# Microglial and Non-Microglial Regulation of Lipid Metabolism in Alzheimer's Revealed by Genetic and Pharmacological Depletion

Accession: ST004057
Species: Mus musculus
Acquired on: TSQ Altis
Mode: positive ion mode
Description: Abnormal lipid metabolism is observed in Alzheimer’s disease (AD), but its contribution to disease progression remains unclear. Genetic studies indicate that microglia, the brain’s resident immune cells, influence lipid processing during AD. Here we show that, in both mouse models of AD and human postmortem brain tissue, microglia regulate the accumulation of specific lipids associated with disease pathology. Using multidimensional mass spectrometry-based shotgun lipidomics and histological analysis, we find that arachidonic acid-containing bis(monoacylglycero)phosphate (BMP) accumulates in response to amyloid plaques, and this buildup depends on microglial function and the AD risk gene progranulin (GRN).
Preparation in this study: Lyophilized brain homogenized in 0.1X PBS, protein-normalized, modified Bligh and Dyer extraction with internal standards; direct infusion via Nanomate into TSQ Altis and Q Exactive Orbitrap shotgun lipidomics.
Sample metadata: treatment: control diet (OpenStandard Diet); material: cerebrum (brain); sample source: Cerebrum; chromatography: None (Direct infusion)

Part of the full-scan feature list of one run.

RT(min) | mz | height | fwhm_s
6.69 | 608.8 | 1.8e5 | 10
6.69 | 635.8 | 1.7e5 | 8
6.69 | 923.2 | 1.7e5 | 10
6.71 | 901.7 | 3.9e5 | 22
6.71 | 960.9 | 2.9e5 | 20
6.71 | 698.2 | 2.8e5 | 7
6.72 | 953.7 | 4.0e5 | 10
6.72 | 873.4 | 2.9e5 | 18
6.72 | 667.0 | 2.9e5 | 5
6.72 | 918.0 | 2.9e5 | 14
6.72 | 920.6 | 2.8e5 | 55
6.72 | 944.4 | 2.2e5 | 10
6.72 | 957.2 | 2.1e5 | 8
6.73 | 749.3 | 5.6e5 | 14
6.73 | 665.2 | 2.6e5 | 10
6.73 | 983.4 | 2.5e5 | 7
6.73 | 993.6 | 2.4e5 | 13
6.73 | 887.4 | 2.3e5 | 9
6.73 | 611.9 | 2.2e5 | 4
6.75 | 685.5 | 6.9e5 | 59
6.75 | 641.1 | 3.5e5 | 24
6.75 | 937.6 | 2.8e5 | 6
6.75 | 876.1 | 2.3e5 | 7
6.76 | 951.0 | 1.7e5 | 12
6.77 | 727.2 | 4.0e5 | 6
6.77 | 730.0 | 3.6e5 | 4
6.77 | 998.0 | 3.3e5 | 38
6.77 | 675.7 | 3.0e5 | 5
6.77 | 930.7 | 2.9e5 | 106
6.79 | 663.0 | 3.5e5 | 18
6.79 | 947.7 | 3.4e5 | 28
6.79 | 964.1 | 3.2e5 | 9
6.79 | 939.0 | 2.7e5 | 20
6.79 | 988.9 | 2.6e5 | 30
6.79 | 889.1 | 1.9e5 | 6
6.80 | 971.7 | 4.2e5 | 15
6.80 | 878.4 | 2.7e5 | 8
6.80 | 970.7 | 2.6e5 | 8
6.80 | 989.3 | 2.3e5 | 13
6.80 | 955.2 | 2.3e5 | 20
